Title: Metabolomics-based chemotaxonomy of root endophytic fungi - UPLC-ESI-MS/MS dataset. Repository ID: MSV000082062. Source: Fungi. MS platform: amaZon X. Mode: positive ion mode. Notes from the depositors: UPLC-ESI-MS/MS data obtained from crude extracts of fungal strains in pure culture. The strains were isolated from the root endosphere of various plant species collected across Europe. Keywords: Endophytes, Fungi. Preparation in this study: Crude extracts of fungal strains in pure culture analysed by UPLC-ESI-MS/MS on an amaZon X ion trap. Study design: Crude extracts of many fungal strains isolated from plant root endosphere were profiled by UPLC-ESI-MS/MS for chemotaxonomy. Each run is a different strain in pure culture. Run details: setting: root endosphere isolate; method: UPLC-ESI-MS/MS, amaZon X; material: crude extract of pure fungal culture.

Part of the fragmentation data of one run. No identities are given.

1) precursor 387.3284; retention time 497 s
163.055 (0.034) 191.033 (0.044) 237.027 (0.238) 237.988 (0.038) 245.104 (0.051) 341.159 (1.000) 342.183 (0.161) 367.121 (0.036) 367.294 (0.035) 369.183 (0.103)

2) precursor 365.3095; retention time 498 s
197.049 (0.899) 215.051 (0.489) 223.056 (0.258) 241.063 (0.192) 311.189 (0.192) 329.189 (0.902) 345.111 (0.171) 346.133 (0.152) 347.184 (1.000) 348.140 (0.143)

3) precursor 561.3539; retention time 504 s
273.027 (0.124) 481.054 (0.328) 497.018 (0.397) 498.027 (0.182) 499.035 (0.527) 500.046 (0.216) 515.031 (0.179) 525.003 (0.385) 542.990 (1.000) 543.967 (0.294)

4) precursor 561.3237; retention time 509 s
481.072 (0.369) 482.037 (0.131) 497.058 (0.500) 498.033 (0.173) 499.023 (0.470) 515.031 (0.243) 525.027 (0.280) 526.029 (0.132) 543.005 (1.000) 543.974 (0.355)

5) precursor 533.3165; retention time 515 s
453.057 (0.071) 454.017 (0.048) 469.102 (0.113) 471.043 (0.064) 489.082 (0.056) 497.019 (0.134) 514.108 (0.034) 515.032 (1.000) 516.001 (0.305) 517.017 (0.075)

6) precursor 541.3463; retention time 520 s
485.067 (0.335) 486.022 (0.081) 498.063 (0.080) 499.001 (1.000) 499.969 (0.345) 500.985 (0.074) 513.006 (0.952) 513.998 (0.249) 515.035 (0.059) 525.939 (0.115)

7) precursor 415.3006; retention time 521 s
119.115 (1.000) 120.092 (0.099) 127.045 (0.096) 133.047 (0.162) 247.055 (0.045) 251.099 (0.042) 277.009 (0.120) 279.017 (0.061) 295.093 (0.305) 397.136 (0.151)

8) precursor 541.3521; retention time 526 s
485.040 (0.276) 498.016 (0.098) 499.000 (0.981) 500.004 (0.364) 501.031 (0.065) 512.995 (1.000) 514.037 (0.310) 515.019 (0.066) 524.988 (0.090) 525.946 (0.072)

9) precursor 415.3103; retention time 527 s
119.103 (1.000) 120.102 (0.120) 127.054 (0.082) 133.072 (0.118) 151.106 (0.058) 247.044 (0.121) 277.073 (0.086) 295.069 (0.264) 395.193 (0.075) 397.137 (0.228)

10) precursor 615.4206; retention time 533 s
273.078 (0.072) 397.040 (0.064) 535.073 (0.091) 579.118 (0.184) 580.035 (0.078) 581.172 (0.092) 596.067 (0.268) 597.114 (1.000) 598.144 (0.355) 599.193 (0.154)

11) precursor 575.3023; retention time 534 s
243.050 (0.145) 485.043 (0.136) 513.048 (0.089) 530.996 (0.103) 541.901 (0.171) 542.969 (0.169) 556.041 (0.159) 557.030 (1.000) 558.046 (0.275) 559.232 (0.350)

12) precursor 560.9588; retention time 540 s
481.034 (0.259) 497.056 (0.359) 499.044 (0.330) 515.034 (0.204) 525.021 (0.303) 530.985 (0.318) 532.014 (0.174) 541.089 (0.267) 542.994 (1.000) 543.963 (0.245)

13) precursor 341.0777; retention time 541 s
111.074 (0.060) 186.187 (0.609) 187.209 (0.065) 198.154 (0.072) 200.192 (1.000) 201.125 (0.097) 321.231 (0.120) 322.226 (0.066) 323.115 (0.086) 324.055 (0.126)

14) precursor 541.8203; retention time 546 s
498.995 (0.100) 500.035 (0.035) 507.960 (0.057) 508.956 (0.057) 513.029 (0.122) 514.019 (0.043) 523.015 (0.173) 524.000 (0.243) 524.997 (1.000) 526.002 (0.190)

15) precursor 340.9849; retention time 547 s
171.209 (0.024) 185.202 (0.032) 186.181 (0.477) 187.208 (0.086) 200.165 (1.000) 201.134 (0.111) 213.120 (0.029) 321.170 (0.034) 322.242 (0.047) 323.026 (0.036)

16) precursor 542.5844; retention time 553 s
485.041 (0.284) 499.007 (1.000) 499.980 (0.308) 511.211 (0.143) 513.018 (0.808) 514.017 (0.212) 523.008 (0.451) 524.042 (0.258) 525.002 (0.784) 526.006 (0.360)

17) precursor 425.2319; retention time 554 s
211.129 (0.253) 229.120 (0.240) 265.151 (0.248) 283.121 (0.569) 307.153 (0.364) 319.193 (0.271) 325.162 (0.354) 389.221 (0.239) 405.208 (0.650) 407.258 (1.000)

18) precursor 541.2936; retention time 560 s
485.056 (0.295) 486.035 (0.089) 498.088 (0.095) 499.024 (1.000) 499.997 (0.270) 501.000 (0.056) 513.012 (0.797) 514.005 (0.291) 522.974 (0.077) 525.946 (0.125)

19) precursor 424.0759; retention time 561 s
211.166 (0.416) 225.093 (0.224) 269.159 (0.657) 283.141 (0.476) 311.152 (0.411) 325.158 (0.271) 389.201 (0.422) 405.211 (1.000) 406.216 (0.418) 407.255 (0.569)

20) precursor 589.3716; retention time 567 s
243.014 (0.029) 244.980 (0.024) 543.028 (0.024) 545.125 (0.027) 557.057 (0.165) 558.029 (0.033) 561.033 (0.026) 571.056 (1.000) 572.046 (0.287) 573.058 (0.052)

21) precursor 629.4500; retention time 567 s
507.104 (0.186) 567.048 (0.336) 568.070 (0.099) 585.090 (0.088) 593.014 (0.189) 594.000 (0.065) 596.963 (0.186) 611.047 (1.000) 612.018 (0.323) 613.047 (0.153)

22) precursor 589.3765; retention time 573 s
299.001 (0.055) 539.055 (0.031) 543.106 (0.045) 545.048 (0.047) 557.014 (0.181) 558.033 (0.033) 561.100 (0.037) 571.049 (1.000) 572.037 (0.346) 573.087 (0.125)

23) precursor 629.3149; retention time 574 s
571.159 (0.198) 583.151 (0.177) 593.099 (0.323) 594.143 (0.151) 597.003 (0.123) 600.119 (0.172) 610.011 (0.104) 611.101 (1.000) 612.049 (0.307) 613.133 (0.184)

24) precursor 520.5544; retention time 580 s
184.031 (1.000) 185.039 (0.090) 502.295 (0.893) 503.295 (0.232) 504.223 (0.048)

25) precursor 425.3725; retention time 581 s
211.104 (0.251) 265.134 (0.128) 281.108 (0.142) 293.141 (0.420) 305.162 (0.156) 319.186 (0.349) 389.237 (1.000) 390.256 (0.228) 407.277 (0.573) 408.282 (0.222)

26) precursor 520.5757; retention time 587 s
184.055 (0.386) 315.111 (0.026) 365.134 (0.058) 502.304 (1.000) 503.263 (0.266) 504.305 (0.032)

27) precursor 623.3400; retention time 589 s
275.043 (0.774) 369.131 (0.443) 423.175 (1.000) 477.165 (0.466) 551.166 (0.896) 569.131 (0.455) 587.063 (0.387) 604.246 (0.953) 605.162 (0.834) 607.116 (0.430)

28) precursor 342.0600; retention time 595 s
155.139 (1.000) 156.132 (0.083) 187.196 (0.129) 202.216 (0.031) 280.174 (0.028) 296.276 (0.098) 297.230 (0.065) 313.135 (0.026) 323.169 (0.083) 324.370 (0.047)

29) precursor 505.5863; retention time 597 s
255.120 (0.124) 299.191 (0.552) 305.041 (0.109) 348.164 (0.070) 349.109 (1.000) 350.114 (0.128) 486.283 (0.106) 487.235 (0.175) 488.269 (0.135) 489.184 (0.168)

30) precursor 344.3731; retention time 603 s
102.120 (0.433) 103.084 (0.064) 120.161 (1.000) 121.081 (0.051) 124.069 (0.057) 186.238 (0.169) 240.151 (0.060) 300.298 (0.891) 325.013 (0.055) 342.742 (0.060)

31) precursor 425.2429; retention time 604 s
211.074 (0.156) 225.105 (0.078) 267.101 (0.102) 305.146 (0.086) 319.177 (0.194) 325.143 (0.075) 389.253 (1.000) 390.262 (0.264) 405.255 (0.105) 407.246 (0.243)

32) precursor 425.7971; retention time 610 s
209.099 (0.513) 243.053 (0.408) 244.077 (0.960) 245.126 (0.572) 267.142 (0.848) 268.164 (0.281) 285.143 (0.715) 339.194 (0.277) 407.268 (0.927) 409.248 (1.000)

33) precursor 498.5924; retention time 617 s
144.086 (0.030) 236.146 (0.079) 386.157 (0.039) 387.182 (0.097) 467.384 (0.023) 479.260 (0.106) 480.335 (1.000) 481.289 (0.373) 482.333 (0.039) 483.334 (0.026)

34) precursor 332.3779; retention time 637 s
189.186 (0.156) 191.162 (0.090) 221.092 (0.079) 240.269 (0.079) 253.165 (0.047) 277.159 (0.062) 295.171 (0.607) 296.225 (0.095) 313.181 (1.000) 314.181 (0.206)

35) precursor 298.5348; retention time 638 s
180.151 (0.248) 195.133 (0.257) 197.098 (0.248) 239.174 (0.269) 252.256 (0.293) 278.188 (0.501) 279.155 (1.000) 281.135 (0.490) 283.866 (0.456) 296.334 (0.267)

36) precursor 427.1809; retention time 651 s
261.136 (0.194) 269.162 (0.131) 271.147 (0.153) 283.141 (0.142) 285.144 (0.216) 287.163 (0.222) 339.191 (0.303) 391.263 (0.119) 409.287 (1.000) 410.281 (0.196)

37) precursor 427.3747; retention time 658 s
261.084 (0.281) 271.141 (0.144) 285.092 (0.200) 287.087 (0.181) 309.352 (0.130) 311.194 (0.135) 339.156 (0.303) 369.269 (0.277) 409.262 (1.000) 410.354 (0.157)

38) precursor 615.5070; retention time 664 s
393.050 (0.119) 421.013 (0.172) 453.060 (0.396) 479.103 (0.223) 579.172 (0.267) 581.190 (0.169) 596.426 (0.144) 597.159 (0.723) 598.150 (0.301) 599.165 (1.000)

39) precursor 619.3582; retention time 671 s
272.998 (0.061) 311.131 (0.058) 499.326 (1.000) 500.345 (0.324) 501.285 (0.052) 539.372 (0.114) 583.163 (0.074) 599.204 (0.078) 600.154 (0.100) 601.177 (0.166)

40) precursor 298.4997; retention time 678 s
158.053 (0.225) 175.209 (0.209) 189.135 (0.125) 220.241 (0.368) 235.022 (0.490) 253.096 (0.236) 261.240 (0.519) 269.070 (0.196) 279.144 (1.000) 280.160 (0.318)

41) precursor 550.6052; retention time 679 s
154.053 (0.067) 236.060 (1.000) 236.974 (0.066) 238.101 (0.063) 294.072 (0.135) 393.157 (0.085) 405.260 (0.057) 531.214 (0.079) 532.318 (0.143) 533.063 (0.096)

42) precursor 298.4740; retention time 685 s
186.238 (0.773) 202.060 (0.503) 203.086 (0.458) 211.022 (0.732) 237.108 (1.000) 260.053 (0.514) 261.288 (0.540) 262.162 (0.875) 270.192 (0.555) 279.201 (0.618)

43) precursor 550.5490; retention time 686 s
236.065 (1.000) 271.042 (0.239) 391.278 (0.234) 393.138 (0.343) 431.201 (0.235) 465.209 (0.456) 507.292 (0.302) 531.087 (0.738) 532.210 (0.571) 533.260 (0.322)

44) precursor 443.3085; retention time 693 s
173.107 (0.239) 315.191 (0.424) 317.203 (1.000) 405.156 (0.236) 413.268 (0.934) 414.377 (0.248) 423.253 (0.895) 424.235 (0.468) 425.258 (0.786) 426.125 (0.324)

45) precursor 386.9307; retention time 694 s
189.022 (0.155) 232.741 (0.199) 245.036 (0.166) 324.285 (1.000) 327.100 (0.129) 342.335 (0.147) 367.294 (0.241) 368.171 (0.355) 369.142 (0.175) 385.277 (0.125)

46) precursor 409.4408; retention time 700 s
195.120 (0.145) 213.115 (0.333) 251.132 (0.243) 265.169 (0.160) 267.149 (1.000) 268.222 (0.129) 309.160 (0.444) 321.229 (0.311) 335.168 (0.153) 391.190 (0.282)

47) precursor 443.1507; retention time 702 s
261.099 (0.308) 299.162 (0.202) 301.135 (0.649) 395.266 (0.402) 397.248 (0.430) 398.206 (0.190) 407.244 (0.375) 423.257 (0.723) 425.270 (1.000) 426.193 (0.330)

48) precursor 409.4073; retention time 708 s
213.070 (0.258) 251.123 (0.217) 263.151 (0.155) 265.174 (0.174) 267.149 (1.000) 268.168 (0.259) 309.197 (0.451) 321.200 (0.459) 390.302 (0.332) 391.291 (0.657)

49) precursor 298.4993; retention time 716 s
155.178 (0.179) 175.053 (0.379) 179.085 (0.338) 214.084 (0.366) 224.835 (0.172) 233.210 (0.160) 255.022 (0.189) 278.134 (0.142) 279.265 (1.000) 280.139 (0.399)

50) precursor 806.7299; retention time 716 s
266.066 (0.094) 284.155 (0.048) 384.132 (0.929) 385.116 (0.166) 402.157 (0.082) 545.207 (0.362) 546.162 (0.111) 645.242 (1.000) 646.208 (0.346) 647.183 (0.093)

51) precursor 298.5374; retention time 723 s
185.053 (0.575) 186.203 (0.876) 198.241 (0.589) 240.272 (0.784) 247.272 (0.511) 261.205 (0.647) 278.191 (0.882) 279.283 (1.000) 280.009 (0.499) 280.224 (0.811)

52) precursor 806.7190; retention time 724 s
266.093 (0.115) 384.133 (0.789) 385.177 (0.186) 545.201 (0.339) 546.157 (0.058) 645.262 (1.000) 646.227 (0.284) 647.260 (0.063) 786.413 (0.080) 787.394 (0.064)

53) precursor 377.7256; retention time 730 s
129.095 (0.153) 157.116 (0.690) 159.116 (1.000) 171.095 (0.828) 197.115 (0.408) 199.123 (0.159) 211.111 (0.187) 251.115 (0.344) 253.147 (0.524) 293.157 (0.258)

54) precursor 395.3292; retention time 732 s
251.151 (0.308) 269.182 (0.374) 293.217 (0.446) 294.191 (0.151) 307.234 (0.211) 311.212 (1.000) 312.214 (0.164) 325.208 (0.184) 377.293 (0.979) 378.281 (0.264)

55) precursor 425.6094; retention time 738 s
175.106 (0.065) 189.016 (0.094) 213.088 (0.060) 231.115 (0.103) 337.173 (0.059) 379.186 (0.051) 397.185 (0.079) 407.241 (1.000) 408.242 (0.301) 409.209 (0.080)

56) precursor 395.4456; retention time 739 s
201.099 (0.132) 251.117 (0.151) 253.172 (0.143) 269.175 (0.327) 293.176 (0.514) 307.149 (0.174) 311.167 (0.756) 325.167 (0.207) 353.233 (0.192) 377.277 (1.000)

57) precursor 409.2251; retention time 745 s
199.065 (0.138) 211.140 (0.567) 212.136 (0.083) 251.172 (0.104) 267.124 (0.126) 269.163 (1.000) 270.116 (0.164) 285.140 (0.087) 321.268 (0.078) 391.230 (0.263)

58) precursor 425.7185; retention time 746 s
231.141 (0.107) 285.258 (0.146) 301.150 (0.172) 310.166 (0.120) 379.264 (0.211) 397.250 (0.123) 406.324 (0.180) 407.254 (1.000) 408.288 (0.226) 409.270 (0.203)

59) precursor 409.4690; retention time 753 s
199.067 (0.220) 211.078 (0.758) 267.085 (0.346) 269.176 (1.000) 270.114 (0.224) 284.130 (0.229) 285.140 (0.213) 390.289 (0.253) 391.231 (0.977) 392.170 (0.237)

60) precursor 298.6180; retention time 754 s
119.051 (0.575) 186.175 (1.000) 229.209 (0.630) 232.895 (0.545) 242.303 (0.340) 253.147 (0.320) 271.178 (0.268) 279.260 (0.490) 279.945 (0.518) 281.144 (0.290)
